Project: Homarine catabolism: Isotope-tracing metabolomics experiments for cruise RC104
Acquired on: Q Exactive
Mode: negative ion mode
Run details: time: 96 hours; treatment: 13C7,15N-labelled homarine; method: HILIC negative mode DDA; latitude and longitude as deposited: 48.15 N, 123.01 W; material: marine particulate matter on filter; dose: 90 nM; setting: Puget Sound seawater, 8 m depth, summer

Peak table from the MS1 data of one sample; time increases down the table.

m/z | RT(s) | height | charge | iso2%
231.9335 | 519 | 2.7e4 | - | -
123.6508 | 519 | 2.0e4 | - | -
110.0427 | 519 | 1.5e4 | - | -
211.2788 | 520 | 7.0e4 | - | -
78.8806 | 520 | 5.5e4 | - | -
80.9291 | 520 | 5.1e4 | - | -
80.7277 | 520 | 4.3e4 | - | -
78.9306 | 520 | 4.1e4 | - | -
78.7366 | 520 | 3.8e4 | - | -
79.0989 | 520 | 3.6e4 | - | -
171.1380 | 520 | 2.5e4 | - | -
123.6729 | 520 | 1.7e4 | - | -
202.8197 | 520 | 1.7e4 | - | -
260.7401 | 521 | 1.0e5 | - | -
65.0132 | 521 | 9.2e4 | - | -
82.0284 | 521 | 8.9e4 | - | -
99.0186 | 521 | 5.8e4 | - | -
245.8075 | 521 | 3.5e4 | - | -
95.0237 | 521 | 3.4e4 | - | -
228.0693 | 521 | 2.7e4 | - | -
138.9061 | 521 | 1.8e4 | - | -
207.8981 | 523 | 6.5e4 | - | -
80.0104 | 523 | 6.0e4 | - | -
136.9082 | 523 | 2.4e4 | - | -
356.8574 | 523 | 2.0e4 | - | -
298.6865 | 524 | 8.2e4 | - | -
296.6885 | 524 | 7.7e4 | - | -
88.0390 | 524 | 5.6e4 | - | -
455.8682 | 524 | 5.5e4 | - | -
300.6841 | 524 | 4.5e4 | - | -
76.9867 | 524 | 4.0e4 | - | -
61.0015 | 524 | 3.6e4 | - | -
200.8220 | 524 | 2.9e4 | - | -
358.8549 | 524 | 1.6e4 | - | -
252.8836 | 525 | 9.8e4 | - | -
162.8398 | 525 | 8.8e4 | - | -
78.9221 | 525 | 6.9e4 | - | -
179.8432 | 525 | 5.7e4 | - | -
243.7649 | 525 | 4.1e4 | - | -
212.1323 | 525 | 3.9e4 | - | -
283.6309 | 525 | 3.0e4 | - | -
245.7628 | 525 | 2.9e4 | - | -
176.8486 | 525 | 2.3e4 | - | -
156.9419 | 525 | 1.8e4 | - | -
139.9743 | 525 | 1.8e4 | - | -
61.0364 | 526 | 6.0e4 | - | -
459.8643 | 526 | 5.7e4 | - | -
80.9020 | 526 | 5.4e4 | - | -
470.8612 | 526 | 4.2e4 | - | -
138.0218 | 526 | 3.6e4 | - | -
330.8844 | 526 | 2.7e4 | - | -
308.6757 | 527 | 4.5e4 | - | -
80.9287 | 527 | 3.9e4 | - | -
78.9302 | 527 | 3.8e4 | - | -
61.0254 | 527 | 3.4e4 | - | -
123.6503 | 527 | 2.2e4 | - | -
61.9980 | 528 | 5.2e4 | - | -
61.0140 | 528 | 3.0e4 | - | -
472.8591 | 528 | 2.6e4 | - | -
215.0819 | 528 | 2.4e4 | - | -
144.9203 | 530 | 2.8e4 | - | -
146.0963 | 530 | 2.7e4 | - | -
102.9873 | 530 | 2.4e4 | - | -
299.6847 | 531 | 1.1e5 | - | -
131.0350 | 531 | 1.1e5 | - | -
136.0504 | 531 | 1.0e5 | - | -
68.0128 | 531 | 9.6e4 | - | -
105.0444 | 531 | 8.6e4 | - | -
120.0554 | 531 | 8.4e4 | - | -
130.0398 | 531 | 8.3e4 | - | -
123.0551 | 531 | 8.1e4 | - | -
121.0507 | 531 | 7.0e4 | - | -
150.0661 | 531 | 6.7e4 | - | -
134.0347 | 531 | 6.6e4 | - | -
163.0614 | 531 | 6.4e4 | - | -
157.0508 | 531 | 6.3e4 | - | -
356.8749 | 531 | 6.0e4 | - | -
118.0398 | 531 | 5.9e4 | - | -
133.0507 | 531 | 5.7e4 | - | -
86.0233 | 531 | 5.5e4 | - | -
147.0664 | 531 | 5.5e4 | - | -
181.8412 | 531 | 5.2e4 | - | -
94.9124 | 531 | 5.0e4 | - | -
96.9103 | 531 | 4.8e4 | - | -
108.0554 | 531 | 4.1e4 | - | -
186.0775 | 531 | 4.0e4 | - | -
108.0189 | 531 | 3.1e4 | - | -
96.0553 | 531 | 2.4e4 | - | -
78.9554 | 531 | 2.1e4 | - | -
254.8815 | 532 | 1.1e5 | - | -
92.0240 | 532 | 1.1e5 | - | -
82.0284 | 532 | 9.6e4 | - | -
148.0504 | 532 | 9.1e4 | - | -
110.0346 | 532 | 8.1e4 | - | -
111.0550 | 532 | 6.4e4 | - | -
302.0063 | 532 | 5.8e4 | - | -
124.0503 | 532 | 5.6e4 | - | -
97.0393 | 532 | 5.4e4 | - | -
258.9076 | 532 | 5.4e4 | - | -
235.9295 | 532 | 3.9e4 | - | -
